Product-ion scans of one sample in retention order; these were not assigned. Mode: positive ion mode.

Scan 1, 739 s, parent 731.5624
729.533:2 731.559:100

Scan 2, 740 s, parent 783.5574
227.200:1 270.984:1 273.177:1 470.273:1 555.218:7 556.221:5 604.318:1 783.553:100

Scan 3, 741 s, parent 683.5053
483.326:2 484.329:1 683.502:100

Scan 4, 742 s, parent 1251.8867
89.984:35 92.087:41 188.973:35 200.208:35 317.348:38 503.328:37 536.982:44 597.132:37 783.539:44 789.682:43 828.553:60 853.505:37 951.598:62 952.604:100 953.607:83 1018.795:36 1061.809:37 1143.018:38

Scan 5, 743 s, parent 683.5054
483.326:1 484.330:1 683.503:100

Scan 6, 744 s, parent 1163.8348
74.887:8 115.908:8 170.162:7 180.852:8 192.104:7 271.787:9 467.799:8 594.889:7 613.805:8 666.216:7 727.978:8 863.543:23 864.556:29 865.553:11 925.614:8 941.020:8 1135.197:9 1163.827:100

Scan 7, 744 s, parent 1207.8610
73.927:5 111.099:5 185.023:5 370.736:5 393.796:5 433.471:5 520.261:5 538.506:5 685.608:6 782.109:5 787.662:5 834.771:6 858.501:5 907.592:20 908.578:10 1145.447:7 1152.192:5 1207.853:100

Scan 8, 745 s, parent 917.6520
50.069:2 55.907:2 69.896:2 72.061:2 76.921:2 81.111:2 107.036:2 172.167:2 301.890:2 320.735:2 332.762:2 418.484:2 537.268:3 550.574:2 593.146:2 673.725:2 771.321:2 917.647:100

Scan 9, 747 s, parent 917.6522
69.071:2 69.953:2 75.007:2 108.145:2 114.038:2 127.057:2 228.218:2 275.888:2 304.330:3 385.306:2 485.262:2 512.159:2 521.974:3 554.901:2 589.433:2 701.355:2 740.306:3 917.647:100

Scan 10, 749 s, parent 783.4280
230.990:2 270.984:12 273.178:9 274.181:2 288.995:2 307.221:2 329.026:5 453.279:2 555.217:100 556.220:45 557.218:6 783.424:37

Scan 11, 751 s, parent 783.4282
51.966:2 52.055:2 58.966:2 63.053:2 113.103:2 226.200:2 232.209:2 270.984:9 273.178:10 279.813:2 307.220:2 329.025:3 394.467:2 457.272:3 555.217:100 652.910:2 717.363:2 736.067:2

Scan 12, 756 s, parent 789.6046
211.093:1 783.743:1 784.942:1 785.703:1 786.031:1 786.249:1 786.468:1 786.687:1 786.906:1 787.125:1 787.342:1 787.450:1 787.561:1 789.602:100

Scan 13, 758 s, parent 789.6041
787.578:4 789.603:100

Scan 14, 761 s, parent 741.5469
541.368:1 741.544:100

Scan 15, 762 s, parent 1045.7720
119.947:5 152.848:4 207.103:5 209.793:5 270.333:4 425.451:4 546.805:6 560.969:5 606.386:5 655.900:5 657.452:4 671.050:5 745.504:61 746.506:100 747.508:30 748.494:8 927.320:8 1045.765:57

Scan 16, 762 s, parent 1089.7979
110.895:4 128.872:5 163.001:5 171.033:5 227.199:5 298.027:5 300.160:4 305.920:4 369.286:4 448.411:5 624.571:5 682.666:5 783.931:5 789.524:17 903.744:5 904.429:5 1025.720:7 1089.794:100

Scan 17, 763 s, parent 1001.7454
56.902:6 73.005:6 82.994:5 126.888:6 163.031:7 265.994:8 398.462:6 419.218:8 431.459:7 486.821:6 554.489:7 660.552:7 701.478:51 702.482:100 703.480:49 725.037:7 754.949:6

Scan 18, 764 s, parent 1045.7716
60.908:2 87.103:2 122.885:2 151.930:2 176.007:2 182.835:2 422.816:3 467.197:2 484.926:2 661.934:2 745.503:18 746.503:6 972.776:2 1045.768:100

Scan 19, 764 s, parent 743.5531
79.964:1 90.071:1 93.040:1 152.822:1 157.959:1 229.167:1 257.952:1 333.982:1 470.652:1 477.952:1 482.203:1 490.207:1 542.372:2 543.371:2 702.377:1 731.323:1 743.552:100

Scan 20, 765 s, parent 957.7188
73.101:3 108.866:3 119.026:5 128.042:3 134.967:3 235.863:3 464.135:3 535.747:3 616.209:3 657.450:70 658.454:100 659.459:28 660.451:7 804.918:3 912.518:3 929.547:3 957.715:74

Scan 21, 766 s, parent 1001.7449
59.971:2 67.889:3 73.942:2 91.002:3 233.809:3 291.128:2 315.365:3 349.341:2 357.988:3 612.535:2 695.913:3 701.477:20 702.469:6 837.592:3 941.911:3 1001.740:100

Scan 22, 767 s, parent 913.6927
75.043:7 108.922:9 124.083:8 125.874:7 136.848:7 291.197:10 477.181:7 507.516:7 563.940:7 613.423:31 614.345:7 614.426:100 615.426:82 677.894:8 736.064:7 785.011:8 796.893:8 798.043:7

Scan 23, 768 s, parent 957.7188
70.037:2 75.066:2 79.958:2 101.927:2 181.108:2 182.840:2 197.832:2 227.198:3 314.074:2 363.448:2 509.825:2 520.954:2 531.715:2 539.018:2 657.450:26 658.444:5 746.693:2 957.713:100

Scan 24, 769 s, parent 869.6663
280.282:1 338.882:1 391.056:1 569.399:66 570.402:44 570.466:1 571.405:8 588.670:1 869.662:100

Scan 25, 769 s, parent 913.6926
50.935:1 114.088:1 180.172:1 190.937:1 299.157:1 429.136:1 509.540:1 613.424:28 614.425:6 748.447:1 823.954:1 913.687:100

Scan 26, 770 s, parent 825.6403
57.889:12 98.027:12 152.020:13 195.203:13 197.838:11 220.061:13 380.421:12 435.998:12 525.372:100 526.377:81 630.921:12 633.917:13 795.582:14 824.041:21

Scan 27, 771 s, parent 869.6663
66.932:6 94.098:7 133.978:7 139.100:6 142.053:6 167.806:7 203.789:6 227.199:13 228.106:6 255.209:6 283.162:7 305.297:7 449.764:6 569.400:100 570.398:20 693.184:6 743.653:6 845.940:7

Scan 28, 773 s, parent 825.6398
78.087:5 92.858:4 207.030:4 215.856:5 220.025:5 227.199:12 369.955:5 524.941:5 525.373:100 526.376:19 529.326:12 555.208:5 625.412:5 647.939:4 684.536:5 763.718:4 769.449:5 773.523:5

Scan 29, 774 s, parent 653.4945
653.492:100

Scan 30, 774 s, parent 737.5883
437.320:100 438.324:24 737.585:50

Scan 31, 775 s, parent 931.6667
83.099:1 90.094:1 120.019:1 125.833:1 135.848:1 238.134:1 238.981:1 309.277:2 362.321:1 560.962:1 655.927:1 665.722:1 731.478:1 833.008:1 931.661:100

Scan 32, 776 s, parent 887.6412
69.045:2 72.080:2 213.011:2 332.288:2 381.125:2 645.573:2 684.909:2 688.461:5 689.457:2 755.163:2 768.706:2 809.487:2 863.124:2 887.637:100

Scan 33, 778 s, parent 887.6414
55.033:2 83.959:2 106.097:2 108.875:2 148.122:2 242.882:2 302.365:2 317.845:2 367.165:2 611.861:2 659.426:2 660.431:2 688.449:4 735.586:2 887.638:100

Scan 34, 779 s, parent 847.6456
846.609:3 847.642:100 847.844:3

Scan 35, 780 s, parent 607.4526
66.967:1 85.109:1 97.135:1 100.900:1 115.011:1 142.054:1 148.079:1 227.199:2 228.203:1 263.806:1 324.256:1 325.258:1 413.204:1 607.456:100

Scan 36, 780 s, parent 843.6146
58.955:1 71.916:1 101.914:1 132.170:1 260.141:1 305.718:1 331.655:1 612.767:2 615.398:3 643.437:1 694.699:2 704.792:1 827.902:2 843.612:100

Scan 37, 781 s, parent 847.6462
847.643:100 847.780:3 847.845:4

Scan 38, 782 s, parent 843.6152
51.994:1 92.892:1 241.927:1 355.411:1 382.977:1 504.559:1 516.243:1 616.396:2 689.703:1 843.611:100

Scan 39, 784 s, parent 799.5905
104.106:1 132.102:1 442.715:1 571.377:2 572.380:1 599.412:2 600.412:1 799.586:100

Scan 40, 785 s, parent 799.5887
104.106:1 571.376:2 572.378:1 599.409:2 600.412:1 797.564:1 799.585:100

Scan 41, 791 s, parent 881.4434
230.989:2 270.984:37 271.988:3 288.995:7 321.178:15 322.182:4 323.036:2 323.194:18 324.197:6 329.026:20 330.029:3 501.279:2 603.217:100 604.221:45 605.232:73 606.236:35 607.236:5 881.440:45

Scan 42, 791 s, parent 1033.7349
75.014:1 84.033:1 122.941:1 133.155:1 135.032:1 198.927:1 199.952:1 215.929:1 222.812:1 259.028:1 271.087:1 336.111:1 515.524:1 1033.730:100

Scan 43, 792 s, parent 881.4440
230.992:3 270.984:51 271.987:7 288.994:8 321.178:22 322.181:8 323.193:22 324.197:7 329.026:27 330.029:6 501.277:4 503.290:3 603.217:100 604.220:78 605.231:90 606.236:62 607.235:15 881.440:37

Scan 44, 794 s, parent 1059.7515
107.947:1 135.038:1 142.106:1 152.022:2 204.756:1 253.236:2 309.277:4 508.752:1 515.065:1 706.542:2 851.471:2 927.124:1 1025.725:3 1035.637:1 1059.745:100

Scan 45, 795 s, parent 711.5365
227.201:1 483.329:1 511.357:1 711.534:100

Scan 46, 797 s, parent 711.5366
483.332:1 711.534:100

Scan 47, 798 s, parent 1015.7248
54.026:1 63.964:1 74.021:1 108.051:1 167.192:1 174.083:1 184.969:1 316.691:1 396.071:1 397.362:1 469.371:1 490.551:1 609.603:1 677.869:1 857.872:1 981.709:7 982.688:2 1015.719:100

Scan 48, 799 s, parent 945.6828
70.985:4 95.953:4 129.856:4 163.008:4 194.829:3 222.932:5 238.768:4 278.721:4 291.984:4 330.726:4 365.722:4 429.010:4 450.482:4 699.521:5 911.660:5 912.670:4 945.677:100

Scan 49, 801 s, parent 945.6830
83.977:1 95.085:1 104.876:1 119.152:1 152.841:1 159.023:1 168.878:1 179.224:1 299.954:1 337.307:1 464.128:1 519.297:1 707.330:1 737.641:1 770.895:1 795.736:1 886.210:1 945.678:100

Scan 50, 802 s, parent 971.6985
937.689:2 938.695:1 971.693:100

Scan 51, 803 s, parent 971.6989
937.688:2 938.664:1 971.694:100

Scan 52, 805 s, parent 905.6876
904.664:8 905.684:100 905.837:4 905.906:4

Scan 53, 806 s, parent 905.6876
904.664:4 905.683:100 905.837:4 905.904:3

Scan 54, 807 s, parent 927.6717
893.668:2 894.655:1 927.668:100

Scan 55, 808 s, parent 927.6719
893.665:1 927.667:100

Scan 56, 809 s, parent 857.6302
857.627:100 857.769:3 857.833:3

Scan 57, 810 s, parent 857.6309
857.626:100

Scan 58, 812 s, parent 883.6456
227.199:1 849.619:1 883.642:100

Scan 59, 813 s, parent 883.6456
883.641:100 883.789:4 883.855:4

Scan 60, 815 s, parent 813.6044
811.580:1 813.600:100

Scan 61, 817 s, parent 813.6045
813.600:100

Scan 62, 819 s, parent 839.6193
227.199:1 805.602:1 839.615:100

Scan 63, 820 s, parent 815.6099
53.002:1 82.059:1 129.004:1 230.819:1 266.810:1 392.157:1 569.271:1 604.304:1 607.232:1 698.160:1 773.372:1 815.609:100

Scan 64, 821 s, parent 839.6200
839.616:100 839.752:4 839.815:4

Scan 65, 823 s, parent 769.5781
769.574:100 769.748:3

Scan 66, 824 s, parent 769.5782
769.574:100

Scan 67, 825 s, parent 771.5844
770.579:100 770.698:3 770.754:3 771.582:98 771.701:3 771.758:4

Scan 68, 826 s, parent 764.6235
227.199:99 228.203:11 255.229:2 283.262:100 284.265:16

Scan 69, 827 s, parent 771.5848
83.971:1 93.058:1 114.039:1 142.104:1 145.839:1 164.049:1 187.806:1 217.147:1 258.198:1 278.690:1 297.862:1 395.327:1 439.880:1 489.961:1 568.828:1 633.079:1 771.582:100

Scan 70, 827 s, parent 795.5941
227.199:3 555.216:1 569.232:1 795.591:100

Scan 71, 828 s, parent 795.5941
227.198:1 795.591:100

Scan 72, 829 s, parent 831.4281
239.093:2 270.984:22 273.178:10 288.994:3 299.060:2 321.178:12 322.181:3 323.038:2 329.026:12 355.066:2 453.276:2 555.217:100 556.220:26 557.217:3 603.217:56 604.220:20 605.214:2 831.424:66

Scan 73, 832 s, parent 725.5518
725.548:100

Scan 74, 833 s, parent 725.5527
725.550:100

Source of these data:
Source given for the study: environmental samples
MS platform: LTQ Orbitrap Elite
Sample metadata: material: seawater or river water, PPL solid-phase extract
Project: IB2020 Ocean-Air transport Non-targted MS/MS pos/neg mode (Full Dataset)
